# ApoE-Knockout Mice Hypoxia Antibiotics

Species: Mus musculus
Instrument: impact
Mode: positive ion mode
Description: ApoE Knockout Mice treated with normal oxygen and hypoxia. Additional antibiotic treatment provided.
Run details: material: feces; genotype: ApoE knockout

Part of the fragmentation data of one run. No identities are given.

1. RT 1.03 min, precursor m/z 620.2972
331.9536 146
351.9584 116
393.9693 227
413.9764 150
415.9709 168
455.9869 197
475.9933 190
477.9889 402
540.0053 999
558.0157 307

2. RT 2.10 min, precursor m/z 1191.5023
337.2517 107
462.2664 999
463.2695 308
480.2767 596
481.2797 215
498.2873 578
499.2900 176
516.2974 137
1013.5769 139
1031.5878 119

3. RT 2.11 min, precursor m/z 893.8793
337.2510 162
338.2536 49
462.2661 999
463.2692 289
464.2679 69
480.2755 339
481.2791 96
498.2859 217
499.2910 79
516.2982 44

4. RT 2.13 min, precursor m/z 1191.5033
337.2507 142
462.2671 999
463.2688 280
480.2765 820
481.2789 206
498.2872 533
499.2906 143
516.2968 160
1013.5753 124
1031.5863 134

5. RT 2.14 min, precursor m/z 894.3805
126.0204 79
319.2400 92
337.2507 375
338.2595 75
462.2663 999
463.2690 309
464.2665 93
480.2755 635
481.2811 168
498.2880 237

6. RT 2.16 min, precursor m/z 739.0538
136.0747 543
169.0982 268
187.1076 999
199.1789 320
204.0863 304
213.1597 437
227.1746 350
249.1580 655
277.1534 514
300.1913 278

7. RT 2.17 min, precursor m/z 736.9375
86.0947 288
136.0741 416
169.0970 285
187.1078 999
199.1780 259
213.1589 246
249.1582 778
277.1529 885
326.2472 240
390.2367 382

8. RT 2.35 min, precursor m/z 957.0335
212.1036 275
301.1491 999
355.2614 227
371.2559 415
389.2212 246
389.2673 357
397.3030 311
399.3247 217
429.2957 239
431.3085 249

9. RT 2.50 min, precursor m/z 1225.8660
337.2518 94
355.2613 622
356.2662 200
357.2693 43
373.2729 999
374.2767 394
375.2819 50
391.2824 134
392.2899 29
817.5834 46

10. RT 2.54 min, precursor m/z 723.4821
159.1163 198
269.1888 505
297.1832 142
313.1808 115
315.1966 213
337.2519 227
355.2621 999
356.2639 222
373.2717 540
374.2753 151

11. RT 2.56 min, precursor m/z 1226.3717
337.2535 85
355.2626 701
356.2646 213
373.2722 999
374.2754 286
375.2808 53
391.2827 739
392.2866 205
817.5823 74
818.5854 50

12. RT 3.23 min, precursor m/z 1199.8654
415.2816 999
416.2844 226
417.2861 36
433.2916 222
434.2942 62
435.2971 10
807.5720 159
808.5764 86
809.5778 19

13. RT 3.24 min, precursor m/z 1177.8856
339.2676 52
357.2794 999
358.2820 227
359.2842 27
375.2887 127
376.2920 34
393.2980 13
767.5806 15
785.5900 69
786.5933 34

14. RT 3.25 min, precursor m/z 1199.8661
413.2647 195
414.2696 57
415.2810 999
416.2841 271
417.2885 31
433.2912 263
434.2945 64
807.5702 103
808.5748 57
809.5874 21

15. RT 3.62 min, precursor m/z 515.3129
104.1062 452
146.9810 253
184.0732 30
240.0995 33
313.2732 295
314.2755 31
415.2223 35
459.2475 999
460.2504 118
478.3304 48

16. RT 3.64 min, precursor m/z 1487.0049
104.1061 114
184.0733 95
478.3286 40
496.3398 999
497.3431 268
498.3457 46
599.4391 32
991.6706 472
992.6748 239
993.6769 79

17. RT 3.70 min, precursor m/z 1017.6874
104.1065 181
184.0730 999
459.2487 80
496.3384 436
497.3419 158
518.3219 111
522.3526 263
523.3566 90
544.3340 68
1017.6865 98

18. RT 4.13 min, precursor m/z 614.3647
122.0604 207
140.0710 319
158.0802 800
176.0906 358
220.0363 189
294.0725 185
341.3032 999
342.3069 385
542.3243 182
560.3292 175

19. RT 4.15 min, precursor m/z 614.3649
122.0591 214
140.0721 188
158.0808 697
176.0925 275
220.0372 138
276.0613 87
341.3036 999
342.3066 225
542.3220 204
560.3300 150

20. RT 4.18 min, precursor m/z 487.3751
85.0629 81
101.0220 70
164.9831 65
176.1492 63
209.1555 81
255.0640 63
257.2348 70
258.1039 101
429.2928 84
487.3755 999

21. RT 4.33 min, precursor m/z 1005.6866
104.1055 147
184.0733 340
185.0771 25
487.2780 16
506.3597 43
507.3686 22
524.3693 999
525.3742 267
526.3736 29
546.3572 50

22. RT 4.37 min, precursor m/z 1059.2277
104.1064 327
184.0727 340
487.2778 215
524.3705 999
525.3727 310
526.3773 56
546.3527 724
547.3564 212
1047.7323 112
1048.7292 63

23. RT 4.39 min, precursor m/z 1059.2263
104.1058 506
184.0732 372
487.2788 250
488.2819 73
524.3712 999
525.3754 266
546.3517 620
547.3570 251
1047.7346 154
1048.7340 95

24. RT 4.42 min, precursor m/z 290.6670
93.0573 120
97.0999 92
106.0615 110
167.0620 108
182.0924 199
183.1053 168
197.1059 233
198.1133 999
199.1156 219
216.9796 126

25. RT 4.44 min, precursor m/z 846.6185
104.1062 260
105.1092 16
146.9822 30
341.3034 14
487.2790 541
488.2823 142
489.2856 21
546.3525 999
547.3547 246
548.3585 53

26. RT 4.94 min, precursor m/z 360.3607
91.0547 472
92.0439 89
92.0583 134
121.0803 66
147.0976 68
149.0288 56
267.9571 64
268.2995 999
269.2989 153
360.3651 595

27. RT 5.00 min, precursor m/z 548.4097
184.0708 59
184.8816 44
260.1271 64
272.1263 127
273.1315 61
341.3066 48
487.2809 65
488.2891 52
502.4039 52
548.4100 999

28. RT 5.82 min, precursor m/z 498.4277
164.1401 53
165.1466 27
176.1474 32
184.0716 111
210.1472 100
222.1496 146
223.1515 69
237.1600 34
452.4200 31
498.4283 999

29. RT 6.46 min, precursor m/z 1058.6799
265.2606 74
272.2585 74
282.2795 258
283.2799 74
300.2867 100
536.4990 190
554.5136 733
555.5163 335
572.5241 999
573.5266 231

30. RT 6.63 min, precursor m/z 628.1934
223.0628 605
225.0415 455
285.0091 345
299.0614 480
303.0168 202
355.0686 999
356.0687 439
357.0648 195
359.0284 297
373.0824 215

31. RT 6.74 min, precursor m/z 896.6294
264.2677 123
265.2532 127
282.2807 486
300.2881 180
536.5023 198
554.5133 999
555.5163 450
556.5223 118
572.5235 718
573.5287 218

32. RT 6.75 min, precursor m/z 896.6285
264.2658 134
265.2531 142
272.2582 151
282.2791 481
300.2879 182
536.5026 160
554.5136 999
555.5148 381
572.5227 707
573.5252 263

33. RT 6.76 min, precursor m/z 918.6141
85.0243 42
102.1038 43
117.0919 29
175.1332 30
184.0783 29
407.2994 28
416.4206 28
782.5681 30
916.6212 30
918.6141 999

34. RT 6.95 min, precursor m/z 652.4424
164.9196 29
202.1297 45
218.1542 999
219.1567 228
220.1602 32
264.8448 37
435.2999 846
436.0716 29
436.3043 318
437.3105 50

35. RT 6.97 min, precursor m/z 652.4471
103.0457 77
142.9371 84
164.9226 169
190.1196 111
218.1543 999
264.8447 79
314.2892 81
435.3010 718
436.3020 195
649.1019 91

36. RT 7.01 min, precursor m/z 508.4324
123.1201 107
139.0737 241
139.1015 93
142.9375 999
149.0677 109
160.9517 157
161.1359 100
369.3509 107
463.3832 107
506.4512 109

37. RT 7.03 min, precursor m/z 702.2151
223.0637 471
285.0086 299
299.0605 598
300.0620 248
355.0682 999
356.0687 317
357.0660 247
359.0285 575
360.0283 234
429.0872 323

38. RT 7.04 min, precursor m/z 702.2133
167.0553 272
223.0634 569
225.0422 312
285.0093 362
299.0604 680
355.0699 999
356.0695 362
357.0695 270
359.0284 522
429.0875 186

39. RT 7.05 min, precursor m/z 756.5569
98.9016 13
143.0703 13
184.0332 16
184.0738 167
218.1596 13
503.0869 13
577.4960 18
594.5095 14
707.9307 13
756.5588 999

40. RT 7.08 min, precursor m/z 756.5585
184.0732 79
227.1989 12
233.1676 12
291.2136 11
444.2977 13
502.3371 18
565.8364 12
576.4810 11
594.4971 16
756.5588 999

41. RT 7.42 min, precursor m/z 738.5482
173.1177 16
239.1544 17
444.2933 19
484.3196 20
555.5192 17
576.4865 30
604.5298 31
673.4399 17
723.5993 17
738.5459 999

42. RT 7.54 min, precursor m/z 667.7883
175.1329 223
389.2487 159
409.7680 196
438.2866 151
447.2965 274
496.3327 130
505.3380 299
506.3452 150
621.4190 185
667.7894 999

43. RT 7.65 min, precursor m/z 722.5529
117.0935 116
387.3821 75
448.0327 82
599.3974 99
608.4066 79
635.9979 89
652.4139 79
655.5101 101
704.4490 79
722.5511 999

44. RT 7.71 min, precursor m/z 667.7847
117.0914 164
389.2555 270
409.2680 192
447.2909 205
467.3084 176
496.3344 166
505.3360 173
563.3777 266
621.4159 195
667.7856 999

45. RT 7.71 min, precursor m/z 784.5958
95.0834 85
121.1044 78
327.2204 75
435.9630 122
470.9448 94
497.3328 75
702.6478 85
732.1307 78
782.5604 132
784.5903 999

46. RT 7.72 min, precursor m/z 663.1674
175.1305 746
389.2473 740
447.2919 657
467.3022 664
496.8316 708
505.3307 758
506.3354 487
554.8717 518
563.3768 999
621.4182 721

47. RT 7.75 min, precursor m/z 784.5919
87.0766 81
146.9808 130
184.0721 96
297.0227 77
520.4212 98
633.4543 71
644.3719 71
667.4331 73
783.0485 88
784.5861 999

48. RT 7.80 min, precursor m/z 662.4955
117.0913 150
313.2019 92
371.2480 80
447.2890 134
467.8085 88
505.3330 160
563.3799 86
594.5071 999
595.5093 336
596.5156 127

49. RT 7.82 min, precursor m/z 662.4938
115.0795 42
175.1295 40
233.1726 47
255.1513 41
389.2500 49
447.2925 43
563.3751 69
594.5048 999
595.5091 501
596.5120 197

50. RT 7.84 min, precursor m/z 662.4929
117.0914 44
175.1349 71
362.2701 43
389.2535 39
447.2914 43
563.3751 51
594.5067 999
595.5102 358
596.5085 112
616.4861 45

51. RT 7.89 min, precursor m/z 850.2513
223.0619 407
285.0096 177
299.0634 601
355.0687 999
356.0712 394
359.0266 551
360.0304 208
371.0972 361
373.0835 275
430.0883 177

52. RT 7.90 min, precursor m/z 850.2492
223.0617 374
285.0100 274
299.0613 489
355.0699 999
356.0700 524
359.0283 558
371.1014 510
372.1033 234
373.0827 246
429.0874 473
